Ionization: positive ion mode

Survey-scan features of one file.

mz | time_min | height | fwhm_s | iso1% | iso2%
1045.658 | 17.62 | 2.0e1 | 5 | - | -
619.552 | 17.63 | 5.9e1 | 4 | - | -
945.755 | 17.63 | 4.1e1 | 3 | - | -
530.802 | 17.63 | 3.6e1 | 13 | - | -
725.623 | 17.63 | 2.4e1 | 5 | - | -
756.623 | 17.63 | 2.3e1 | 4 | - | -
519.430 | 17.63 | 2.0e1 | 3 | - | -
596.559 | 17.64 | 7.4e1 | 4 | - | -
326.860 | 17.64 | 3.0e1 | 12 | - | -
401.918 | 17.65 | 5.4e1 | 8 | - | -
669.567 | 17.65 | 5.0e1 | 6 | - | -
614.513 | 17.65 | 3.7e1 | 4 | - | -
534.451 | 17.65 | 3.4e1 | 5 | - | -
508.444 | 17.65 | 2.7e1 | 6 | - | -
441.272 | 17.66 | 5.2e1 | 8 | - | -
675.594 | 17.66 | 4.0e1 | 7 | - | -
572.474 | 17.66 | 3.9e1 | 7 | - | -
1100.621 | 17.66 | 2.0e1 | 5 | - | -
673.834 | 17.67 | 6.5e1 | 11 | - | -
1074.645 | 17.67 | 4.3e1 | 7 | - | -
613.502 | 17.67 | 3.6e1 | 6 | - | -
570.546 | 17.67 | 2.3e1 | 3 | - | -
704.615 | 17.67 | 6.5e1 | 5 | - | -
1074.629 | 17.67 | 4.2e1 | 6 | - | -
703.800 | 17.67 | 3.2e1 | 3 | - | -
738.627 | 17.67 | 2.6e1 | 6 | - | -
1223.624 | 17.67 | 1.8e1 | 6 | - | -
550.483 | 17.68 | 5.9e1 | 3 | - | -
537.874 | 17.68 | 5.8e1 | 10 | - | -
870.705 | 17.68 | 5.6e1 | 4 | - | -
536.473 | 17.68 | 5.3e1 | 3 | - | -
1006.661 | 17.68 | 5.0e1 | 8 | - | -
687.582 | 17.68 | 4.0e1 | 4 | - | -
522.454 | 17.68 | 3.7e1 | 4 | - | -
1142.619 | 17.68 | 3.5e1 | 5 | - | -
561.461 | 17.68 | 3.4e1 | 5 | - | -
741.810 | 17.69 | 6.9e1 | 11 | - | -
576.492 | 17.69 | 5.6e1 | 3 | - | -
714.617 | 17.69 | 4.9e1 | 7 | - | -
401.911 | 17.69 | 4.8e1 | 4 | - | -
1246.658 | 17.69 | 4.6e1 | 6 | - | -
519.435 | 17.69 | 2.0e1 | 5 | - | -
197.974 | 17.69 | 1.9e1 | 5 | - | -
922.700 | 17.69 | 1.7e1 | 2 | - | -
938.680 | 17.70 | 6.0e1 | 4 | - | -
1178.660 | 17.70 | 5.5e1 | 6 | - | -
722.617 | 17.70 | 5.3e1 | 5 | - | -
1013.732 | 17.70 | 4.5e1 | 7 | - | -
1314.612 | 17.70 | 4.4e1 | 5 | - | -
1210.607 | 17.70 | 3.4e1 | 10 | - | -
1278.577 | 17.70 | 3.2e1 | 7 | - | -
726.608 | 17.70 | 3.2e1 | 6 | - | -
532.436 | 17.70 | 2.7e1 | 6 | - | -
496.450 | 17.70 | 2.5e1 | 3 | - | -
1181.634 | 17.70 | 2.3e1 | 6 | - | -
469.891 | 17.71 | 6.6e1 | 15 | - | -
605.851 | 17.71 | 5.7e1 | 9 | - | -
1246.637 | 17.71 | 5.6e1 | 9 | - | -
565.506 | 17.71 | 3.9e1 | 3 | - | -
1081.700 | 17.71 | 3.8e1 | 6 | - | -
512.485 | 17.71 | 3.3e1 | 3 | - | -
549.477 | 17.71 | 3.2e1 | 6 | - | -
462.809 | 17.71 | 1.7e1 | 5 | - | -
690.611 | 17.72 | 6.9e1 | 4 | - | -
809.796 | 17.72 | 6.5e1 | 4 | - | -
576.503 | 17.72 | 6.4e1 | 3 | - | -
730.625 | 17.72 | 5.9e1 | 11 | - | -
877.774 | 17.72 | 4.9e1 | 10 | - | -
698.591 | 17.72 | 4.1e1 | 4 | - | -
629.520 | 17.72 | 3.9e1 | 2 | - | -
573.462 | 17.72 | 3.3e1 | 6 | - | -
1346.548 | 17.72 | 2.8e1 | 7 | - | -
802.720 | 17.72 | 6.9e1 | 8 | - | -
661.582 | 17.72 | 5.7e1 | 5 | - | -
560.475 | 17.72 | 3.8e1 | 5 | - | -
509.440 | 17.72 | 2.0e1 | 5 | - | -
782.658 | 17.72 | 1.9e1 | 7 | - | -
550.494 | 17.73 | 5.9e1 | 4 | - | -
938.692 | 17.73 | 5.2e1 | 5 | - | -
1178.674 | 17.73 | 4.9e1 | 6 | - | -
679.638 | 17.73 | 3.9e1 | 5 | - | -
640.524 | 17.73 | 3.5e1 | 5 | - | -
1149.707 | 17.73 | 3.3e1 | 4 | - | -
756.625 | 17.73 | 3.0e1 | 4 | - | -
242.923 | 17.73 | 2.5e1 | 5 | - | -
519.426 | 17.73 | 1.8e1 | 6 | - | -
562.485 | 17.74 | 6.0e1 | 11 | - | -
621.397 | 17.74 | 5.8e1 | 5 | - | -
538.494 | 17.74 | 5.7e1 | 7 | - | -
617.524 | 17.74 | 5.6e1 | 9 | - | -
657.537 | 17.74 | 5.1e1 | 10 | - | -
643.533 | 17.74 | 5.0e1 | 7 | - | -
526.497 | 17.74 | 4.4e1 | 12 | - | -
773.736 | 17.74 | 2.8e1 | 4 | - | -
446.852 | 17.74 | 1.9e1 | 4 | - | -
624.588 | 17.75 | 7.4e1 | 6 | - | -
635.558 | 17.75 | 7.2e1 | 4 | - | -
631.542 | 17.75 | 6.8e1 | 8 | - | -
686.586 | 17.75 | 6.0e1 | 8 | - | -
809.784 | 17.75 | 5.5e1 | 3 | - | -
575.478 | 17.75 | 4.1e1 | 9 | - | -
945.742 | 17.75 | 4.1e1 | 4 | - | -
531.417 | 17.75 | 2.9e1 | 5 | - | -
217.099 | 17.75 | 1.3e1 | 6 | - | -
649.584 | 17.76 | 6.6e1 | 6 | - | -
688.607 | 17.76 | 6.4e1 | 3 | - | -
576.493 | 17.76 | 6.4e1 | 4 | - | -
602.515 | 17.76 | 6.1e1 | 5 | - | -
630.545 | 17.76 | 6.1e1 | 6 | - | -
540.500 | 17.76 | 4.9e1 | 5 | - | -
627.503 | 17.76 | 4.3e1 | 7 | - | -
273.160 | 17.76 | 3.2e1 | 4 | - | -
547.459 | 17.76 | 2.9e1 | 6 | - | -
737.658 | 17.76 | 2.4e1 | 4 | - | -
326.865 | 17.76 | 2.2e1 | 5 | - | -
482.430 | 17.76 | 1.7e1 | 4 | - | -
848.802 | 17.76 | 1.6e1 | 4 | - | -
638.592 | 17.77 | 7.6e1 | 8 | - | -
672.582 | 17.77 | 6.8e1 | 15 | - | -
631.528 | 17.77 | 6.2e1 | 5 | - | -
694.621 | 17.77 | 5.7e1 | 5 | - | -
628.526 | 17.77 | 5.7e1 | 8 | - | -
574.486 | 17.77 | 5.6e1 | 9 | - | -
658.559 | 17.77 | 5.6e1 | 6 | - | -
670.565 | 17.77 | 5.5e1 | 6 | - | -
589.500 | 17.77 | 4.9e1 | 10 | - | -
536.473 | 17.77 | 4.8e1 | 3 | - | -
401.915 | 17.77 | 4.5e1 | 3 | - | -
539.503 | 17.77 | 2.9e1 | 5 | - | -
545.438 | 17.77 | 2.9e1 | 4 | - | -
540.511 | 17.78 | 6.3e1 | 7 | - | -
658.574 | 17.78 | 6.2e1 | 9 | - | -
522.448 | 17.78 | 4.2e1 | 3 | - | -
683.554 | 17.78 | 3.6e1 | 3 | - | -
508.903 | 17.78 | 1.9e1 | 3 | - | -
616.524 | 17.78 | 7.0e1 | 6 | - | -
647.570 | 17.78 | 6.3e1 | 7 | - | -
726.623 | 17.78 | 3.7e1 | 5 | - | -
639.616 | 17.78 | 3.2e1 | 3 | - | -
215.122 | 17.78 | 2.7e1 | 4 | - | -
591.513 | 17.79 | 6.4e1 | 4 | - | -
102.512 | 17.82 | 6.3e1 | 3 | - | -
313.887 | 17.82 | 4.1e1 | 2 | - | -
406.774 | 17.82 | 3.9e1 | 2 | - | -
178.988 | 17.83 | 3.0e1 | 2 | - | -
158.003 | 17.83 | 6.7e1 | 4 | - | -
183.958 | 17.83 | 4.0e1 | 5 | - | -
126.966 | 17.84 | 3.4e1 | 6 | - | -
467.249 | 17.84 | 2.1e1 | 2 | - | -
130.009 | 17.86 | 4.1e1 | 3 | - | -
165.983 | 17.87 | 7.1e1 | 7 | - | -
341.795 | 17.87 | 6.0e1 | 5 | - | -
520.680 | 17.87 | 2.4e1 | 4 | - | -
475.688 | 17.87 | 1.9e1 | 4 | - | -
558.627 | 17.87 | 1.6e1 | 4 | - | -
354.816 | 17.88 | 7.2e1 | 4 | - | -
239.880 | 17.88 | 6.3e1 | 5 | - | -
245.856 | 17.88 | 5.8e1 | 2 | - | -
131.934 | 17.89 | 6.2e1 | 4 | - | -
253.897 | 17.89 | 6.0e1 | 5 | - | -
396.712 | 17.89 | 5.7e1 | 4 | - | -
174.956 | 17.89 | 3.0e1 | 7 | - | -
276.858 | 17.89 | 1.9e1 | 4 | - | -
113.016 | 17.89 | 1.2e1 | 4 | - | -
293.847 | 17.89 | 3.0e1 | 4 | - | -
384.721 | 17.89 | 1.5e1 | 4 | - | -
270.877 | 17.90 | 4.6e1 | 6 | - | -
199.981 | 17.91 | 2.8e1 | 8 | - | -
110.523 | 17.92 | 3.6e1 | 11 | - | -
109.024 | 17.92 | 1.8e1 | 10 | - | -
127.969 | 17.92 | 1.8e1 | 8 | - | -
159.967 | 17.93 | 7.4e1 | 29 | - | -
156.970 | 17.93 | 4.9e1 | 7 | - | -
130.011 | 17.93 | 2.8e1 | 6 | - | -
176.967 | 17.93 | 1.4e1 | 4 | - | -
140.953 | 17.94 | 2.9e1 | 4 | - | -
304.880 | 17.94 | 2.5e1 | 4 | - | -
259.879 | 17.94 | 4.0e1 | 3 | - | -
102.019 | 17.94 | 2.6e1 | 11 | - | -
208.936 | 17.94 | 1.2e1 | 4 | - | -
145.931 | 17.95 | 4.0e1 | 11 | - | -
139.001 | 17.95 | 1.9e1 | 4 | - | -
140.993 | 17.95 | 1.6e1 | 5 | - | -
180.990 | 17.95 | 1.6e1 | 6 | - | -
406.756 | 17.95 | 1.4e1 | 6 | - | -
169.975 | 17.96 | 6.3e1 | 8 | - | -
112.962 | 17.96 | 5.6e1 | 21 | - | -
409.764 | 17.96 | 1.4e1 | 4 | - | -
206.427 | 17.97 | 1.2e1 | 3 | - | -
144.984 | 17.98 | 3.2e1 | 10 | - | -
412.742 | 17.98 | 1.9e1 | 5 | - | -
171.992 | 17.99 | 7.1e1 | 16 | - | -
338.829 | 17.99 | 3.7e1 | 5 | - | -
210.920 | 17.99 | 3.4e1 | 3 | - | -
385.802 | 18.00 | 3.2e1 | 7 | - | -
576.617 | 18.00 | 1.7e1 | 4 | - | -
416.753 | 18.00 | 1.3e1 | 4 | - | -
147.968 | 18.00 | 6.4e1 | 12 | - | -
159.969 | 18.00 | 6.2e1 | 4 | - | -
305.860 | 18.00 | 3.6e1 | 3 | - | -
